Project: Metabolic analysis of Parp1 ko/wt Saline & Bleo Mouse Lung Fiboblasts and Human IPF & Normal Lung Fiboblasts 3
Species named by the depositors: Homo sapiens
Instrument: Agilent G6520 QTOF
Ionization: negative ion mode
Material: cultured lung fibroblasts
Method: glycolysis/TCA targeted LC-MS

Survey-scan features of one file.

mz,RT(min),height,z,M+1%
1031.014,26.38,1.3e3,-,-
209.934,26.39,1.2e3,-,-
984.008,26.44,1.2e3,-,-
136.892,26.48,1.2e3,-,-
288.908,26.58,2.1e3,-,-
605.997,26.58,1.7e3,-,-
982.271,26.58,1.2e3,-,-
292.888,26.61,2.2e3,-,-
173.957,26.63,2.8e3,-,-
234.919,26.63,1.2e3,-,-
197.806,26.69,1.2e3,-,-
172.957,26.71,2.5e4,-,-
233.924,26.73,1.4e3,-,-
156.945,26.73,1.3e3,-,-
193.051,26.77,1.4e3,-,-
343.070,26.77,1.3e3,-,-
154.946,26.79,1.2e4,-,-
257.818,26.79,1.5e3,-,-
219.843,26.79,1.1e3,-,-
292.890,26.81,1.9e3,1,26
136.935,26.87,3.1e3,-,-
155.946,26.89,1.6e3,-,-
193.054,26.94,1.9e3,-,-
984.000,27.01,1.4e3,-,-
807.994,27.02,1.2e3,-,-
470.255,27.02,1.2e3,1,34
235.180,27.04,2.4e3,-,-
261.057,27.06,2.3e3,-,-
487.283,27.07,2.0e3,-,-
281.247,27.07,1.6e3,-,-
265.148,27.11,1.8e3,-,-
253.217,27.12,1.7e3,-,-
807.985,27.12,1.3e3,-,-
241.216,27.14,4.8e3,-,-
489.279,27.14,1.3e3,-,-
297.151,27.16,1.9e3,-,-
311.168,27.17,4.3e3,1,25
193.053,27.21,1.7e3,-,-
255.821,27.21,1.5e3,-,-
293.177,27.22,1.6e3,-,-
661.371,27.22,1.1e3,1,30
293.179,27.26,1.5e3,-,-
263.051,27.26,1.2e3,-,-
256.236,27.29,3.9e3,-,-
248.048,27.42,1.3e3,-,-
967.992,27.42,1.1e3,-,-
171.102,27.54,1.5e3,-,-
173.957,27.62,1.7e3,-,-
253.218,27.62,1.2e3,-,-
248.042,27.67,1.5e3,-,-
263.053,27.69,1.5e3,-,-
143.107,27.70,1.1e3,-,-
210.931,27.87,2.6e3,-,-
768.529,27.89,1.1e3,-,-
253.215,27.90,1.4e3,-,-
1040.037,27.94,5.4e4,1,29
939.999,27.94,2.2e3,-,-
151.053,27.94,1.7e3,-,-
1176.233,27.94,1.3e3,-,-
284.267,27.95,1.3e3,-,-
253.215,28.12,1.1e3,-,-
286.911,28.17,1.6e3,-,-
248.046,28.17,1.4e3,-,-
217.002,28.22,3.7e3,-,-
136.932,28.22,1.9e3,-,-
171.136,28.22,1.4e3,-,-
1062.016,28.22,1.2e3,1,38
263.054,28.25,1.5e3,-,-
248.042,28.28,1.9e3,-,-
274.050,28.33,1.4e3,-,-
143.106,28.37,1.4e3,-,-
128.034,28.42,1.8e3,-,-
208.071,28.45,1.6e3,-,-
173.956,28.48,1.2e3,-,-
284.267,28.50,1.2e3,-,-
263.052,28.55,1.5e3,-,-
173.958,28.58,1.2e3,-,-
248.045,28.63,1.5e3,-,-
115.075,28.71,1.5e3,-,-
232.924,28.75,2.1e3,-,-
959.976,28.75,1.9e3,-,-
983.996,28.75,1.4e3,-,-
856.979,28.75,1.3e3,-,-
143.107,28.80,1.3e3,-,-
1034.989,28.86,1.6e3,-,-
235.181,28.91,1.6e3,-,-
174.954,28.95,1.2e3,-,-
983.998,29.00,1.7e3,-,-
136.931,29.03,1.4e3,-,-
345.087,29.03,1.1e3,-,-
136.931,29.16,1.6e3,-,-
807.990,29.19,1.8e3,-,-
281.247,29.26,1.5e3,-,-
235.180,29.31,1.5e3,-,-
248.044,29.33,1.5e3,-,-
325.018,29.33,1.1e3,-,-
208.071,29.38,1.8e3,-,-
195.905,29.43,1.7e3,-,-
248.041,29.43,1.7e3,-,-
274.051,29.49,1.2e3,-,-
